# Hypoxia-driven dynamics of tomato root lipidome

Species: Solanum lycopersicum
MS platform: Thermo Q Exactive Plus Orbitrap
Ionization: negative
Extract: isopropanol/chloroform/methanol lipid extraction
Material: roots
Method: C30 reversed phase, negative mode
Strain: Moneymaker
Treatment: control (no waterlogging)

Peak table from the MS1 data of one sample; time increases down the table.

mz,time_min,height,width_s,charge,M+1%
209.8333,1.22,2.2e5,8,-,-
168.8353,1.22,1.8e5,10,-,-
172.8293,1.22,1.3e5,10,-,-
169.8331,1.22,1.3e5,8,-,-
237.1496,1.22,1.2e5,11,-,-
243.0329,1.22,1.0e5,11,-,-
174.8281,1.22,7.1e4,10,-,-
316.7628,1.22,7.0e4,6,-,-
157.8618,1.22,6.9e4,8,-,-
508.1800,1.25,3.6e5,6,1,23
163.8964,1.25,3.4e5,10,-,-
293.8698,1.25,2.9e5,10,1,27
314.7661,1.25,2.6e5,6,-,-
215.8681,1.25,1.8e5,10,-,-
277.8747,1.25,1.6e5,11,-,-
181.8885,1.25,1.6e5,13,-,-
394.1869,1.25,1.6e5,8,-,-
217.8651,1.25,1.4e5,6,-,-
430.1640,1.25,1.1e5,6,-,-
173.8682,1.25,1.0e5,10,-,-
165.8934,1.25,1.0e5,8,-,-
329.8461,1.25,8.8e4,6,-,-
129.8780,1.25,8.1e4,6,-,-
293.1009,1.25,7.3e4,11,-,-
305.0487,1.28,1.4e5,18,-,-
303.0475,1.28,1.2e5,18,-,-
135.9013,1.28,8.3e4,10,-,-
292.0177,1.28,6.9e4,6,-,-
131.9144,1.30,4.2e5,11,-,-
144.9275,1.30,1.1e5,41,-,-
351.0489,1.30,6.8e4,18,-,-
144.9162,1.33,1.0e5,11,-,-
100.9245,1.36,5.0e5,16,-,-
112.9801,1.36,8.1e4,25,-,-
481.2022,1.36,7.5e4,6,-,-
421.2268,1.38,5.0e5,13,1,25
305.8969,1.38,7.3e4,24,-,-
265.1363,1.41,1.7e5,10,-,-
146.9223,1.41,1.7e5,29,-,-
350.0465,1.44,3.1e5,18,-,-
190.9275,1.44,2.4e5,49,-,-
365.0731,1.44,2.1e5,8,-,-
353.2006,1.44,2.0e5,8,1,14
134.9205,1.44,1.4e5,19,-,-
258.0570,1.44,1.4e5,18,-,-
416.0239,1.44,1.1e5,11,1,22
286.0516,1.44,1.1e5,14,-,-
287.9037,1.44,9.5e4,14,1,31
241.9136,1.44,8.0e4,13,-,-
410.0712,1.44,7.7e4,10,-,-
244.8486,1.46,8.0e4,33,-,-
507.2730,1.46,7.1e4,8,-,-
257.0487,1.49,5.8e5,19,1,11
100.9245,1.49,5.5e5,6,-,-
131.9144,1.52,5.5e5,13,-,-
160.9173,1.54,3.1e5,25,-,-
216.8533,1.54,1.4e5,61,-,-
115.8785,1.54,1.3e5,17,-,-
397.2266,1.54,9.7e4,6,-,-
351.0906,1.54,8.9e4,15,-,-
116.8862,1.54,7.4e4,29,-,-
271.0645,1.57,2.3e5,19,-,-
293.2120,1.57,1.1e5,12,-,-
215.8455,1.57,1.0e5,51,-,-
100.9245,1.59,6.6e5,6,-,-
325.1844,1.59,5.8e5,38,1,22
130.9277,1.59,3.6e5,39,-,-
201.8585,1.59,1.2e5,29,-,-
442.1080,1.59,9.0e4,7,-,-
249.1495,1.59,7.8e4,19,-,-
260.8993,1.59,6.8e4,33,-,-
441.1102,1.59,6.7e4,7,-,-
101.9400,1.62,4.7e5,43,-,-
190.9204,1.62,3.3e5,211,-,-
144.9174,1.62,1.6e5,21,-,-
393.1045,1.62,1.4e5,7,-,-
115.9588,1.62,1.3e5,10,1,16
144.9774,1.62,1.2e5,34,-,-
119.9230,1.62,1.1e5,29,-,-
128.9273,1.62,1.0e5,59,-,-
295.2278,1.62,9.4e4,10,-,-
293.3401,1.62,7.7e4,6,-,-
117.9350,1.65,6.6e5,100,-,-
131.9144,1.65,6.1e5,16,-,-
562.3152,1.65,3.3e5,33,1,33
316.0620,1.65,3.1e5,18,1,21
102.9305,1.65,1.6e5,36,-,-
160.9345,1.65,1.4e5,43,-,-
233.1544,1.67,4.3e5,23,1,20
474.2627,1.67,4.3e5,23,1,29
101.9227,1.67,2.0e5,73,-,-
101.9323,1.69,5.8e5,123,-,-
114.9327,1.69,5.6e5,160,-,-
309.1744,1.69,2.6e5,11,-,-
148.9177,1.69,1.7e5,379,-,-
291.2002,1.71,5.5e5,40,1,18
144.9162,1.71,1.6e5,25,-,-
115.9598,1.71,1.6e5,32,-,-
144.9792,1.71,1.3e5,20,-,-
116.9681,1.71,7.1e4,36,-,-
113.0228,1.73,1.2e5,17,-,-
112.9463,1.75,7.2e4,20,-,-
115.9228,1.77,1.4e5,27,-,-
116.9306,1.77,6.6e4,34,-,-
144.9282,1.79,1.5e5,46,-,-
144.8667,1.80,1.3e5,20,-,-
117.9177,1.82,6.5e5,40,-,-
221.1543,1.82,3.2e5,21,1,22
291.1604,1.82,1.4e5,27,-,-
115.8783,1.82,1.3e5,9,-,-
134.9264,1.82,8.6e4,59,-,-
116.9315,1.82,7.3e4,39,-,-
134.9206,1.83,2.1e5,22,-,-
115.9155,1.83,1.7e5,34,-,-
353.2005,1.83,1.7e5,19,1,20
113.0236,1.83,8.9e4,21,-,-
115.9248,1.83,8.5e4,30,-,-
116.9227,1.83,6.8e4,33,-,-
422.2301,1.85,9.1e4,19,-,-
374.3275,1.86,1.5e5,8,1,25
144.9164,1.86,1.4e5,29,-,-
115.9607,1.88,1.1e5,10,-,-
112.9802,1.88,8.0e4,13,-,-
116.8867,1.88,7.0e4,32,-,-
144.9172,1.89,1.2e5,34,-,-
121.0281,1.91,3.0e5,4,-,-
163.0239,1.91,1.3e5,5,-,-
383.1866,1.95,2.1e5,31,-,-
134.9206,1.96,1.5e5,30,-,-
417.8759,1.98,2.2e5,19,1,41
293.2118,1.99,1.0e5,23,-,-
116.9237,1.99,9.1e4,12,-,-
200.8508,2.03,1.7e5,78,-,-
287.9037,2.03,1.1e5,78,1,31
393.1048,2.03,7.2e4,13,-,-
442.1079,2.03,6.8e4,12,1,30
305.2158,2.04,3.5e5,25,1,16
148.9379,2.04,1.0e5,59,-,-
191.9188,2.04,9.9e4,84,-,-
277.8748,2.04,7.1e4,14,1,30
193.9309,2.04,6.8e4,16,-,-
117.9177,2.06,4.8e5,16,-,-
526.3151,2.06,2.3e5,31,1,27
301.9041,2.06,1.1e5,83,-,-
337.2059,2.06,1.0e5,11,-,-
231.9314,2.10,5.3e5,6,-,-
101.9400,2.10,3.8e5,50,-,-
235.9258,2.10,3.1e5,87,-,-
146.9375,2.10,1.9e5,10,-,-
225.8969,2.10,9.9e4,6,-,-
151.9878,2.10,9.0e4,149,-,-
215.8681,2.10,7.6e4,7,-,-
438.2628,2.12,2.3e5,22,1,26
118.9238,2.16,6.8e5,4,-,-
100.9245,2.16,5.3e5,4,-,-
250.1448,2.19,2.4e5,24,-,-
100.9245,2.22,4.9e5,3,-,-
571.2890,2.24,3.0e5,19,-,-
131.9144,2.26,4.4e5,16,-,-
213.9182,2.27,1.9e5,164,-,-
119.9230,2.27,1.0e5,241,-,-
572.2925,2.27,7.4e4,22,1,38
100.9245,2.29,5.0e5,4,-,-
115.9602,2.29,1.0e5,6,-,-
119.9306,2.30,7.7e4,46,-,-
144.8673,2.32,7.0e4,10,-,-
100.9245,2.37,5.1e5,6,-,-
144.9282,2.37,1.2e5,237,-,-
269.2124,2.37,8.3e4,12,-,-
374.3277,2.38,1.3e5,15,1,32
121.0281,2.44,2.0e5,92,-,-
319.2313,2.44,1.6e5,19,1,20
131.9144,2.45,4.3e5,9,-,-
148.9379,2.45,1.0e5,77,-,-
115.9603,2.45,9.4e4,8,-,-
113.0229,2.47,9.1e4,8,-,-
144.9793,2.48,1.1e5,8,-,-
100.9245,2.52,5.3e5,13,-,-
483.2729,2.52,1.6e5,24,1,28
339.2000,2.53,3.3e5,40,1,23
115.9155,2.53,1.1e5,29,-,-
115.8792,2.53,1.1e5,12,-,-
144.8662,2.55,1.1e5,12,-,-
337.2056,2.55,9.9e4,18,-,-
187.9259,2.59,1.5e5,211,-,-
112.9451,2.59,7.6e4,20,-,-
328.0985,2.59,7.1e4,22,1,19
344.0933,2.60,2.7e5,21,1,21
299.0956,2.60,9.9e4,22,-,-
118.9314,2.60,8.4e4,47,-,-
100.9245,2.65,4.7e5,3,-,-
585.3047,2.65,1.3e5,20,-,-
206.9722,2.65,1.1e5,220,-,-
113.0230,2.65,9.3e4,7,-,-
113.9250,2.69,6.9e5,5,-,-
117.9177,2.69,4.7e5,19,-,-
241.9134,2.69,1.7e5,68,-,-
226.9781,2.69,1.1e5,47,-,-
129.9351,2.69,8.4e4,60,-,-
171.9460,2.71,1.1e5,97,-,-
134.8936,2.73,4.1e5,7,-,-
130.9277,2.73,2.5e5,27,-,-
147.9200,2.73,1.7e5,20,-,-
117.9238,2.73,1.5e5,100,-,-
542.3369,2.73,1.2e5,14,-,-
165.8935,2.73,7.7e4,58,-,-
115.9600,2.74,1.2e5,17,-,-
100.9245,2.76,4.8e5,3,-,-
146.9376,2.76,8.1e4,49,-,-
190.9275,2.78,2.4e5,88,-,-
163.8964,2.78,2.2e5,100,-,-
144.9164,2.78,1.3e5,41,-,-
144.8671,2.78,8.7e4,7,-,-
112.9802,2.78,6.8e4,9,-,-
131.9144,2.79,4.5e5,20,-,-
100.9245,2.80,5.3e5,3,-,-
174.9254,2.80,1.5e5,86,-,-
115.9152,2.80,1.2e5,12,-,-
163.9208,2.81,7.6e4,148,-,-
381.2318,2.81,6.9e4,11,-,-
115.9154,2.87,1.2e5,22,-,-
144.9167,2.87,1.1e5,37,-,-
115.9155,2.87,1.1e5,19,-,-
144.9773,2.89,9.1e4,9,-,-
115.9590,2.92,1.0e5,10,-,-
566.3463,2.96,1.3e5,12,-,-
572.3842,2.96,1.0e5,22,-,-
497.2887,2.96,8.3e4,26,-,-
118.9314,2.96,7.4e4,34,-,-
444.1246,2.98,7.2e4,18,-,-
115.8787,3.00,1.1e5,8,-,-
117.9350,3.01,5.6e5,56,-,-
134.9206,3.01,1.5e5,67,-,-
144.8655,3.01,1.0e5,9,-,-
100.9245,3.02,4.9e5,6,-,-
484.3318,3.05,2.6e5,13,-,-
115.9592,3.05,9.6e4,4,-,-
425.2582,3.06,8.7e4,7,-,-
295.2279,3.07,6.4e5,11,1,18
293.8699,3.07,1.4e5,96,-,-
478.2940,3.07,7.0e4,26,-,-
117.9177,3.09,4.8e5,6,-,-
821.4181,3.09,1.5e5,18,1,48
144.9175,3.09,1.1e5,23,-,-
634.2673,3.09,7.3e4,8,-,-
116.9237,3.09,7.1e4,20,-,-
219.1849,3.10,9.7e4,17,-,-
129.9351,3.10,8.1e4,42,-,-
418.8763,3.12,7.9e4,110,-,-
143.9358,3.12,7.2e4,144,-,-
219.2788,3.15,8.0e4,8,-,-
580.3622,3.16,9.2e4,14,-,-
524.2995,3.16,8.3e4,14,-,-
194.9292,3.19,1.2e5,266,-,-
219.0720,3.19,1.1e5,5,-,-
386.1976,3.20,1.2e5,12,1,27
115.8799,3.20,9.3e4,13,-,-
144.8672,3.20,8.2e4,15,-,-
341.8574,3.21,2.6e5,15,-,-
343.8524,3.21,9.0e4,14,-,-
342.8551,3.23,2.9e5,25,-,-
221.1819,3.23,2.8e5,17,1,7
196.9212,3.23,1.5e5,334,-,-
340.8597,3.23,1.4e5,11,-,-
144.9792,3.23,1.1e5,33,-,-
115.9154,3.23,9.4e4,10,-,-
115.9600,3.25,1.1e5,9,-,-
261.9143,3.25,9.2e4,14,-,-
146.9222,3.26,2.7e5,160,-,-
147.9201,3.26,2.2e5,85,-,-
219.1862,3.26,1.4e5,12,-,-
219.2801,3.26,1.3e5,8,1,18
113.0230,3.26,7.8e4,23,-,-
718.4304,3.27,1.3e5,17,1,49
557.3587,3.27,9.1e4,15,1,27
630.3782,3.27,8.7e4,14,1,38
219.0689,3.27,8.6e4,7,-,-
409.2362,3.27,6.6e4,30,-,-
100.9245,3.28,4.3e5,6,-,-
115.9154,3.29,9.0e4,8,-,-
100.9245,3.33,4.1e5,2,-,-
257.9085,3.40,5.1e5,166,-,-
100.9245,3.40,4.7e5,5,-,-
122.0235,3.40,6.9e4,16,-,-
115.8792,3.43,1.1e5,5,-,-
148.9379,3.44,9.6e4,36,-,-
131.9144,3.45,4.3e5,6,-,-
117.9178,3.45,4.2e5,10,-,-
115.9152,3.45,1.1e5,22,-,-
197.8073,3.46,7.1e4,7,-,-
145.0495,3.47,5.3e5,4,-,-
117.0180,3.47,5.1e5,4,-,-
131.0338,3.47,4.8e5,4,-,-
173.0811,3.47,4.0e5,4,-,-
293.1760,3.47,3.1e5,89,-,-
159.0653,3.47,2.7e5,4,-,-
137.0232,3.47,2.3e5,4,-,-
112.9978,3.47,1.4e5,4,-,-
128.0340,3.47,1.3e5,5,-,-
146.9376,3.47,1.0e5,24,-,-
113.0230,3.47,9.8e4,6,-,-
129.0180,3.47,8.2e4,11,-,-
195.8102,3.47,6.9e4,10,-,-
115.8800,3.49,8.1e4,4,-,-
100.9245,3.54,4.9e5,11,-,-
115.8789,3.54,1.1e5,3,-,-
144.8664,3.54,9.7e4,6,-,-
134.8934,3.58,6.5e5,12,-,-
117.9177,3.59,4.5e5,6,-,-
115.8797,3.59,1.0e5,4,-,-
115.9155,3.65,8.7e4,9,-,-
144.8672,3.67,7.9e4,3,-,-
193.9307,3.67,7.3e4,15,-,-
113.9249,3.68,6.9e5,12,-,-
100.9245,3.68,4.6e5,5,-,-
131.9144,3.68,3.9e5,4,-,-
130.9277,3.68,2.4e5,48,-,-
835.4339,3.68,1.7e5,13,1,38
115.8796,3.68,1.1e5,12,-,-
115.9603,3.68,9.4e4,5,-,-
117.9177,3.73,4.4e5,6,-,-
100.9245,3.73,4.2e5,4,-,-
144.9174,3.73,1.0e5,10,-,-
131.9144,3.74,3.7e5,6,-,-
144.9782,3.75,9.3e4,16,-,-
113.0229,3.75,8.4e4,5,-,-
144.9795,3.77,7.5e4,5,-,-
144.8669,3.78,9.5e4,5,-,-
134.9206,3.79,1.2e5,4,-,-
422.1405,3.81,1.2e5,24,-,-
117.9177,3.83,4.0e5,10,-,-
144.9163,3.83,1.1e5,39,-,-
197.8559,3.83,8.3e4,96,-,-
115.9154,3.84,1.0e5,12,-,-
115.8783,3.85,8.9e4,6,-,-
144.8649,3.85,8.6e4,7,-,-
146.9377,3.87,7.2e4,99,-,-
131.9144,3.87,4.1e5,18,-,-
113.9249,3.88,6.8e5,7,-,-
100.9245,3.88,4.3e5,6,-,-
271.2281,3.88,3.9e5,27,1,18
115.9152,3.88,1.0e5,23,-,-
115.9593,3.88,1.0e5,14,-,-
144.9174,3.88,9.9e4,9,-,-
101.9400,3.90,3.0e5,67,-,-
134.9206,3.90,1.2e5,10,-,-
115.9158,3.90,8.7e4,4,-,-
117.9177,3.95,4.2e5,4,-,-
134.8934,3.96,6.7e5,11,-,-
113.9249,3.99,6.6e5,10,-,-
100.9245,3.99,4.5e5,11,-,-
121.0281,3.99,1.4e5,26,1,13
118.9238,4.00,5.7e5,3,-,-
134.8934,4.02,6.8e5,6,-,-
117.9177,4.02,4.1e5,7,-,-
737.3972,4.02,1.4e5,12,1,43
134.9206,4.02,1.2e5,8,-,-
148.9378,4.02,6.9e4,3,-,-
115.9596,4.03,1.0e5,13,-,-
144.9788,4.06,9.6e4,13,-,-
113.0232,4.06,8.3e4,6,-,-
372.1247,4.10,2.6e5,24,-,-
113.9249,4.12,6.6e5,4,-,-
327.1271,4.13,1.0e5,11,-,-
144.9797,4.13,8.0e4,6,-,-
117.9238,4.15,1.2e5,14,-,-
100.9245,4.17,4.2e5,3,-,-
117.9350,4.19,5.5e5,6,-,-
131.9144,4.19,3.6e5,15,-,-
134.9206,4.19,1.2e5,9,-,-
144.9166,4.19,1.1e5,18,-,-
115.9150,4.19,1.0e5,9,-,-
134.8934,4.19,6.2e5,9,-,-
100.9245,4.21,4.1e5,4,-,-
144.9780,4.21,8.6e4,4,-,-
113.0230,4.21,8.3e4,5,-,-
117.9178,4.22,4.2e5,12,-,-
144.8656,4.25,8.6e4,7,-,-
130.9277,4.26,2.2e5,9,-,-
144.9170,4.29,1.0e5,18,-,-
568.3622,4.30,1.2e5,12,-,-
115.9601,4.33,1.0e5,7,1,13
144.9789,4.33,9.8e4,10,-,-
113.0230,4.33,8.1e4,6,-,-
131.9144,4.34,3.5e5,2,-,-
134.8934,4.35,6.0e5,10,-,-
100.9245,4.35,4.1e5,6,-,-
115.9152,4.36,1.0e5,11,-,-
371.8860,4.37,9.0e4,28,-,-
113.9249,4.38,6.6e5,4,-,-
115.9597,4.38,1.1e5,3,-,-
115.9154,4.39,9.4e4,9,-,-
100.9245,4.41,3.8e5,2,-,-
144.8666,4.41,8.5e4,8,-,-
100.9245,4.45,3.9e5,2,-,-
144.9166,4.46,9.9e4,17,-,-
244.8486,4.49,9.1e4,114,-,-
100.9245,4.49,3.8e5,3,-,-
115.9153,4.49,9.2e4,9,-,-
480.3097,4.51,1.5e5,12,1,27
